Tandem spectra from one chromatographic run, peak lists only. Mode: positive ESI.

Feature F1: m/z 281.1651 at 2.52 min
55.0569:22 57.0741:25 84.0801:23 121.0286:48 122.0305:45 123.0338:46 149.0226:461 150.0269:598 151.0277:999 206.0923:54 207.0948:105

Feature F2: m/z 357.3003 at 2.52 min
122.0302:23 123.0359:50 149.0237:430 150.0264:772 151.0286:999 206.0814:75 207.0824:35 207.0925:95 239.1466:23 281.1686:127 357.2973:93

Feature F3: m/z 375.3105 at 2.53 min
83.0493:45 123.1143:46 133.0682:38 133.1057:38 149.0227:491 150.0270:765 151.0272:999 206.0804:72 207.0882:80 207.0951:96 210.0867:48 281.1594:42 281.1727:164 315.2215:44 315.2342:44 357.2188:110 357.3058:775 375.3053:203

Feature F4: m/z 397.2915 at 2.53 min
115.0529:52 119.0857:596 133.0683:119 135.0782:53 149.0235:225 150.0250:365 151.0291:548 207.0904:120 263.1253:68 281.1539:64 281.1666:93 315.2252:60 357.2221:79 357.2983:818 357.3271:121 375.2901:108 375.3152:193 397.2961:999

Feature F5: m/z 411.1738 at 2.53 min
133.0656:21 133.0853:66 151.0964:37 177.1096:48 195.1223:999 357.3049:54 391.2837:21 391.3403:750 397.2028:21 397.2936:82 408.3700:399 411.1723:136

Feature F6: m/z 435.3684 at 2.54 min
151.1012:33 177.1095:67 195.1232:494 239.1517:53 271.0749:30 311.2941:962 328.2235:57 363.2851:34 391.3405:660 397.2233:36 397.2927:82 408.3712:491 411.1700:317 411.3593:31 413.1740:32 413.3396:32 430.2985:37 430.3907:999

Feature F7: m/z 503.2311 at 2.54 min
195.1226:290 239.1493:65 311.2936:999 321.0410:51 357.3205:70 363.3394:70 377.0979:248 391.3401:666 397.2928:166 408.3693:613 411.1719:342 413.1719:117 413.3222:64 430.2950:76 430.3907:977 435.1754:175 435.3613:73 503.2384:74

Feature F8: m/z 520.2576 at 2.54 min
147.0219:157 165.0342:135 195.1269:264 311.2933:999 321.0313:253 377.0787:148 377.0961:432 391.3423:880 408.3706:582 411.1730:283 430.3857:911 433.1585:192 435.2008:98 435.3488:93 503.2223:146 503.2447:321 503.3776:179 520.2545:214

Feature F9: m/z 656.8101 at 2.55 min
311.2957:65 377.0949:88 391.3424:71 408.3671:49 430.3910:98 503.2357:103 503.3817:33 525.1841:63 527.1884:51 581.2461:316 582.2542:64 583.2502:238 584.2506:52 637.3062:999 638.3105:59 639.3134:684 640.3164:171 654.3315:167

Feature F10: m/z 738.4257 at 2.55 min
102.0915:34 102.1281:259 525.1808:30 581.2429:162 583.2537:64 637.3054:474 639.3123:128 640.3289:15 654.3380:30 656.3361:27 659.2907:376 675.2647:738 738.4200:999

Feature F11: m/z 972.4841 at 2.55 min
581.2443:134 582.2458:22 637.3059:999 638.3135:222 654.3339:455 655.3381:76 656.8090:22 659.2944:21 675.2665:40 738.4234:94 972.4817:171

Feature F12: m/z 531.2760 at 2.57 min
119.0861:451 133.0648:114 135.0807:12 235.1482:30 237.1653:12 243.1007:23 261.1109:10 263.1285:85 279.1212:11 307.1179:54 397.2020:105 411.1808:78 413.3250:171 493.3537:15 493.4175:10 531.2747:999

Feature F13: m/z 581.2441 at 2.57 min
119.0855:120 133.0644:64 263.1283:72 307.1195:28 337.0242:41 393.0858:35 397.2011:80 411.1830:62 413.3254:31 525.1741:121 531.2732:999 581.2432:680

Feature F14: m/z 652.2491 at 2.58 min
263.1269:32 307.1187:25 337.0244:98 393.0804:51 397.1981:53 411.1717:32 413.3253:27 469.1179:52 525.1776:208 531.2735:806 581.2436:999 635.2749:30 635.3008:42

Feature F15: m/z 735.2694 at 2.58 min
525.1763:23 526.1895:21 531.2764:56 581.2437:154 582.2458:261 637.3031:104 638.3098:999 698.3770:74 710.3948:294 735.2775:210

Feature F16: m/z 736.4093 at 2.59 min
100.1127:28 525.1799:28 526.1844:47 531.2704:54 581.2421:169 582.2484:231 635.2830:20 637.3013:109 638.3087:999 698.3671:100 710.3974:317 736.4124:149

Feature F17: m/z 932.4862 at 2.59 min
279.1589:28 581.2430:121 582.2473:56 637.3041:999 638.3064:272 654.3329:417 710.3960:78 735.2682:141 736.2747:62 736.4125:75 932.4864:78

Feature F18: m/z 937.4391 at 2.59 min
301.1413:179 581.2407:134 582.2442:22 637.3045:999 638.3060:123 654.3295:318 659.2872:316 735.2729:58 736.2830:30 736.4061:32 932.4913:49 937.4382:378

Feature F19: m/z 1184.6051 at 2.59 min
119.0859:24 301.1411:42 397.2009:49 411.1792:24 531.2725:999 548.3010:174 637.3054:179 638.3077:22 654.3289:65 659.2881:135 937.4434:116 1184.6000:508

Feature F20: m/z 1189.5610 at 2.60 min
307.1159:21 397.2005:55 411.1786:32 531.2743:999 548.2981:108 553.2553:557 637.3041:106 654.3339:23 659.2858:40 937.4379:41 1184.6047:429 1189.5565:461

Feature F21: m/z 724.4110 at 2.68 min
88.1127:150 695.3593:158 722.1036:7 724.4095:999

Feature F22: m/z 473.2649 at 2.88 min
59.0623:305 88.1118:23 247.0552:23 298.2782:151 301.1389:59 340.3541:27 341.0880:83 341.1067:57 341.3161:42 358.2962:999 358.3704:378 378.3430:22 413.2670:875 413.3224:246 413.3999:28 473.2648:460

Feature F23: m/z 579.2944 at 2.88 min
298.2725:37 301.1399:999 341.0915:49 358.2953:270 358.3675:134 413.2665:326 413.3242:93 473.2634:292 473.3449:44 473.3727:30 579.2933:149

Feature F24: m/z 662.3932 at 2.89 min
88.1129:34 301.1405:999 341.0876:21 358.2957:128 358.3679:94 413.2679:166 413.3185:23 473.2643:153 473.3436:39 579.2791:49 579.3048:79 579.3674:34 579.4295:26 662.3952:216

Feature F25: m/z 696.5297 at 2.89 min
59.0606:72 301.1395:999 309.2796:260 358.2919:159 358.3692:91 413.2688:210 413.3319:49 473.2455:63 473.2715:103 473.2889:40 579.2953:195 579.4130:42 579.4540:57 662.3351:42 662.3928:430 662.4757:54 679.4791:48 696.5292:479

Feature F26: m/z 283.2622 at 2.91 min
122.0304:25 149.0229:999 150.0263:266 151.0281:398 205.0863:42 207.0917:45 219.0586:21 279.1580:41 281.1623:88 283.2645:38

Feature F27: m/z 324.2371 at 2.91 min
59.0511:76 115.0735:71 140.0893:67 149.0230:999 150.0263:284 151.0309:360 205.0836:41 206.0792:29 207.0893:28 219.0644:27 279.1642:94 281.1268:41 281.1635:133 283.1170:106 283.2585:58 307.1818:36 307.2135:64 324.2374:37

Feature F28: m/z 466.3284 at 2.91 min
133.0859:230 149.0204:822 150.0307:190 151.0289:310 206.0876:162 239.1572:83 279.1056:90 279.1566:139 283.2203:120 283.2666:280 294.3229:204 312.3251:218 324.2299:279 337.0836:109 337.2256:672 337.2844:164 337.3056:120 466.3284:999

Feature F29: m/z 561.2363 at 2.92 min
131.0856:26 159.0801:237 175.0151:69 231.0777:68 239.1453:15 253.1205:32 283.2687:16 294.3171:37 312.3288:17 324.2395:14 337.2165:32 392.2979:15 466.3276:116 466.4126:23 466.4281:15 483.1956:108 539.2555:650 561.2380:999

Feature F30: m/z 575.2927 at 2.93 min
149.0218:62 205.0840:40 206.0878:21 231.0799:21 279.1588:76 280.1653:66 321.0299:22 335.1777:51 337.2150:26 377.0957:49 433.1568:319 466.3272:55 483.2061:24 539.2573:302 561.1262:38 561.2367:999 561.3716:31 561.4166:51

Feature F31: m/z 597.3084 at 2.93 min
59.0625:185 149.0226:22 205.0842:19 279.1145:19 279.1557:26 280.1640:36 335.1797:31 377.0887:42 433.1541:235 455.1369:63 466.3260:17 539.2574:107 561.2400:359 575.3134:77 575.3575:20 575.4009:24 575.4497:16 597.3086:999

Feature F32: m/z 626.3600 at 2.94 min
88.1118:119 433.1578:88 455.1359:59 539.2590:53 561.2400:158 597.3068:999 626.3569:619

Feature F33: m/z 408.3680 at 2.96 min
149.0228:999 167.0326:140 195.1242:60 279.1547:52 301.1400:208 327.0821:31 366.2578:64 391.2803:95 391.2977:70 391.3428:58

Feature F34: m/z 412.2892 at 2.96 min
87.0454:48 133.0802:55 149.0229:999 167.0336:205 195.1239:136 236.1615:48 250.1794:123 275.2552:131 279.1614:124 301.1398:421 352.2054:73 366.2436:66 366.2708:88 391.2829:348 391.3306:46 395.2702:90 408.3081:125 412.2883:145

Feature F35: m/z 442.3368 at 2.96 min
135.0827:131 149.0231:390 175.1320:144 275.2520:139 279.1608:213 301.1378:486 327.0888:201 366.2662:147 391.2812:347 391.3384:318 395.2716:215 395.3198:138 412.2912:293 412.3611:156 425.3049:155 433.1583:999 433.1981:145 442.3396:350

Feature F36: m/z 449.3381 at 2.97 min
59.0631:988 149.0242:160 236.1628:171 250.1794:117 301.1470:166 335.1751:92 362.2998:96 391.2857:272 391.3401:114 395.2655:99 408.3273:124 412.2551:220 412.2997:212 425.1953:112 433.1607:999 433.3362:105 442.3326:159 449.3438:359

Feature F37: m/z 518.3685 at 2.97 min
159.0649:999 167.9960:121 195.1208:104 301.1520:135 381.3016:559 391.2826:119 408.3218:98 412.2905:113 425.3134:184 433.1544:526 441.3141:98 442.3214:248 449.3415:258 478.3869:115 478.4300:163 483.3675:102 501.3566:150 518.3637:473

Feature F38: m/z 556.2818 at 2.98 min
223.0624:60 225.0406:23 285.0101:43 299.0617:49 355.0714:124 357.0706:23 371.1017:180 373.1003:47 381.3005:52 420.1850:30 518.3769:24 539.2557:44 554.2596:999 554.4675:56

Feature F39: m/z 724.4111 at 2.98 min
88.1123:37 223.0658:60 285.0090:44 299.0633:55 355.0716:128 357.0633:38 371.0994:157 373.0951:133 381.2982:47 518.3763:42 521.1454:32 539.2582:95 554.2595:999 554.4579:43 556.2750:57 556.4150:31 556.4434:47 724.4056:137

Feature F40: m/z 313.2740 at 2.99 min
59.0636:31 91.0556:333 121.0262:28 127.0866:21 149.0220:999 205.0900:131 313.2708:29

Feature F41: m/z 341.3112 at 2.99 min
59.0618:370 85.0646:22 149.0220:999 153.0614:21 165.0645:33 205.0877:103 313.1462:185 313.1784:30 313.2771:23 313.3058:30 313.3770:104

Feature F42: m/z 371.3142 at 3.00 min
59.0622:999 88.1130:182 149.0226:315 163.0762:201 302.1356:154 313.1357:147 313.1494:215 313.2359:176 313.2809:157 313.3766:186 341.0931:460 341.1608:184 341.2773:143 341.3122:266 343.3682:133 359.2022:500 359.3661:168 359.3842:157

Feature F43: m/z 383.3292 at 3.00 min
59.0639:55 149.0259:62 247.2594:45 301.1412:401 302.1470:43 313.1360:48 313.2820:68 341.1144:50 341.3027:98 342.1044:110 343.1692:57 343.1897:68 343.3751:153 359.2023:139 359.3734:160 371.2268:93 371.3730:80 383.3318:999

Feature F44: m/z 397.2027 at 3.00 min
119.0854:170 133.0623:40 135.0776:47 301.1397:364 302.1414:54 313.1559:51 313.2137:39 313.2777:44 341.0958:54 341.3034:59 341.3274:46 343.1656:41 343.2723:38 343.3854:125 359.2022:93 359.3719:75 383.2502:48 383.3321:999

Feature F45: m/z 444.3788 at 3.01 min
59.0624:851 205.0922:48 301.1406:355 302.1424:45 342.0848:56 343.1834:130 343.3846:67 359.2201:50 359.3707:61 371.1606:61 371.2126:76 383.2351:44 383.3330:999 397.2101:202 397.2653:52 397.3024:79 427.3671:62 444.3842:472

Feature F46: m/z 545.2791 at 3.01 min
119.0850:85 133.0641:40 165.0312:21 183.0410:72 229.0008:136 235.1510:24 263.1278:95 307.1191:33 379.1074:38 397.1996:92 411.1808:71 435.1688:426 531.2759:999 545.2767:190

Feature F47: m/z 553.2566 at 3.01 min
165.0316:9 183.0406:38 229.0008:110 263.1276:18 307.1219:8 379.1114:26 397.2010:31 411.1808:22 419.1817:30 435.1688:262 531.2738:396 545.2820:75 553.2560:999

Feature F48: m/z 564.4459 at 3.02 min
229.0025:25 309.2791:82 419.1853:48 435.1684:119 531.2713:249 545.2816:53 553.2575:999 564.4482:60

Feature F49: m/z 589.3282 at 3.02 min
59.0628:614 309.2777:80 419.1883:40 435.1738:84 531.2771:156 545.2845:30 547.4161:33 553.2562:778 564.4462:95 569.2323:216 569.3936:65 589.3260:999

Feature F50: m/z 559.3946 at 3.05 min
59.0626:326 177.1145:56 184.0728:173 283.1793:129 337.2212:57 354.3351:63 453.2523:61 453.3154:76 470.2379:68 470.2721:77 470.3156:84 470.3406:156 470.4082:110 492.3455:85 493.4142:557 510.3627:686 510.4377:999 559.4019:496

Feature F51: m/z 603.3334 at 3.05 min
59.0626:217 184.0702:106 305.2370:117 337.2144:109 417.3657:79 435.3765:92 470.3303:224 470.3529:126 492.3572:100 493.4141:869 510.3524:636 510.4078:85 510.4415:913 559.1386:461 559.3239:287 559.4004:805 559.4498:139 603.3304:999

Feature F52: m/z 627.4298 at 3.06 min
59.0628:27 219.1737:999 470.3320:45 493.4074:100 510.3597:134 510.4101:29 510.4407:112 542.3931:21 559.1331:45 559.3336:23 559.3931:94 559.4236:69 603.3324:292 603.4242:24 603.4474:63 603.5178:20

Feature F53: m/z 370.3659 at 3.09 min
235.2414:22 253.2529:169 271.2619:46 311.2934:29 327.2898:999 345.2983:481 362.3293:76 370.3655:31

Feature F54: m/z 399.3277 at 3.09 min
59.0625:43 175.0159:23 199.0725:38 253.2509:146 271.2627:26 311.2923:92 327.2892:999 345.2992:500 353.3075:25 353.3369:36 362.3293:75 370.2336:28 370.2963:100 370.3687:113

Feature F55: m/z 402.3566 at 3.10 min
156.1380:76 174.1491:251 199.0725:60 253.2523:116 269.2450:146 311.2893:121 327.2904:818 345.2995:493 362.3190:52 367.3174:60 370.2905:86 370.3636:74 385.3018:51 385.3337:71 399.2096:75 399.2461:284 399.3214:162 402.3579:999

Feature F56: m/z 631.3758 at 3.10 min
59.0620:214 156.1346:36 174.1490:132 269.2466:160 299.1600:51 301.1372:43 327.2871:434 345.2994:206 362.3246:50 370.3687:38 385.2990:36 385.3378:81 399.2518:135 399.3115:78 402.2189:56 402.2500:63 402.3588:999 631.3694:919

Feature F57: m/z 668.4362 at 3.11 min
59.0609:29 174.1472:26 269.2512:81 301.1426:40 311.2977:29 327.2242:52 327.2872:185 345.3039:109 370.3657:26 385.3257:43 399.2515:88 399.3029:56 402.1842:41 402.3561:446 402.4064:29 631.3724:999 631.4691:163 631.5242:32

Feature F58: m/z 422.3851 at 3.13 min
195.1217:23 301.1392:57 353.3209:20 367.2811:999 395.3527:24 405.3592:109 412.4496:198 413.2650:943 413.3217:57 413.4584:79

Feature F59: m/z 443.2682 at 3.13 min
301.1435:69 309.2130:46 323.2270:83 327.2202:224 341.2349:346 345.2321:114 359.2469:122 367.2794:999 383.2485:120 383.2728:35 405.3544:118 412.4534:205 413.2645:913 413.3180:82 413.4563:102 422.3380:73 422.3863:88 443.2672:403

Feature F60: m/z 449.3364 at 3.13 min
59.0625:381 323.2280:68 327.2199:464 341.2356:600 345.2300:132 359.2486:175 367.2820:999 383.2498:193 389.2597:59 405.3604:123 412.4533:161 413.2668:696 413.3248:58 413.4561:95 422.3853:62 443.2703:449 443.3322:117 449.3366:278

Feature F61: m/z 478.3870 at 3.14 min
88.1118:85 327.2195:221 341.2366:364 345.2335:126 359.2436:203 367.2832:999 383.2462:93 389.2607:95 401.2688:94 405.3665:92 412.4434:102 412.4628:75 413.2669:594 422.3713:84 443.2726:471 443.3448:77 449.2825:114 449.3416:336

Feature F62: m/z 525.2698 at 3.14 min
323.2255:80 327.2220:244 341.2356:284 345.2339:147 359.2524:133 367.2803:999 383.2667:165 405.2295:104 405.3655:81 412.4615:179 413.2613:317 413.2771:150 413.3223:84 443.2680:359 449.2834:108 449.3356:421 478.3950:81 525.2632:90

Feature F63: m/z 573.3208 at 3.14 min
327.2190:221 341.2354:279 359.2530:131 367.2819:999 405.3603:192 413.2615:510 413.4639:115 443.2618:396 443.2805:190 449.3341:220 449.3619:132 465.2542:126 478.3772:217 525.2653:215 525.3020:151 525.3412:246 525.3849:153 525.4561:151

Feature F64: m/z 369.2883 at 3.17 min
301.1400:179 351.3083:999 369.2863:619

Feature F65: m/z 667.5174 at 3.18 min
309.2100:43 323.2290:20 327.2210:135 341.2354:84 345.2304:48 359.2415:19 383.2451:46 384.1924:11 401.2588:10 602.3568:476 607.4949:109 618.3298:492 667.5178:999

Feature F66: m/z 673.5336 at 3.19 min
327.2206:194 329.2423:647 341.2346:117 345.2304:77 359.2488:29 367.2814:122 383.2462:44 389.2628:39 602.3561:237 607.4969:88 618.3275:253 667.5189:999 673.5358:473

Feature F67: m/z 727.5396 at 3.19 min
309.2076:21 327.2200:48 341.2335:21 383.2480:38 443.2681:137 607.4999:48 667.5173:639 719.5606:999 727.5411:66

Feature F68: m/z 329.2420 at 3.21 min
302.1454:173 302.3099:74 323.2235:61 323.2394:27 326.2521:28 327.0767:57 327.2118:30 327.2485:21 327.2892:999 329.2424:935

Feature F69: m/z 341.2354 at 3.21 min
302.1490:101 302.3021:60 323.1212:23 323.1879:29 323.2184:28 323.2333:43 327.0779:63 327.2904:523 329.1484:54 329.1977:42 329.2422:999 341.2369:457

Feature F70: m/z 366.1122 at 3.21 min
88.1132:427 271.2615:32 302.1443:165 323.2239:60 327.0904:57 327.2904:746 329.1494:81 329.1909:88 329.2429:999 329.2876:48 341.0949:170 341.1533:53 341.1915:27 341.2356:673 345.2295:47 355.2574:48 359.2493:241 364.2591:35

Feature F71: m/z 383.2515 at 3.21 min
301.1378:26 302.1446:23 323.2250:184 327.2884:184 329.2446:274 341.0907:34 341.1551:25 341.2371:999 343.2460:26 359.2410:359 366.2601:27 381.2673:21 383.2525:412

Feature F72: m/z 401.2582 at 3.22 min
302.1470:23 323.2230:46 323.2380:24 327.2908:115 329.2433:133 341.2376:999 359.2497:248 383.2231:33 383.2545:296 383.3235:324 401.2610:22

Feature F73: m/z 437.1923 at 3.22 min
302.1466:48 323.2206:53 327.2874:85 329.2375:121 341.2361:999 355.2539:23 359.2476:257 364.2451:25 383.1595:25 383.1923:29 383.2527:262 383.2895:34 383.3246:359 395.1450:27 401.1888:46 401.2417:39 401.2905:59 437.1901:778

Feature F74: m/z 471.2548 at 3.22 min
323.2280:21 327.2888:19 328.2908:12 329.2435:41 341.2352:213 359.2483:79 383.2590:77 383.2888:11 383.3267:99 395.1400:16 401.2601:21 413.2631:12 437.1927:284 437.2905:16 437.3278:46 437.3662:15 437.3990:12 471.2555:999

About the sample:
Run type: pooled QC
Dataset: Metabolomics Workbench ST000682 - GNPS - Retinal tissue knockout to study efflux of cholesterol (AGCA1/G1 double KO - TY and LysM cre) - part II
Tags: Metabolomics Workbench, ST000682, MS analysis
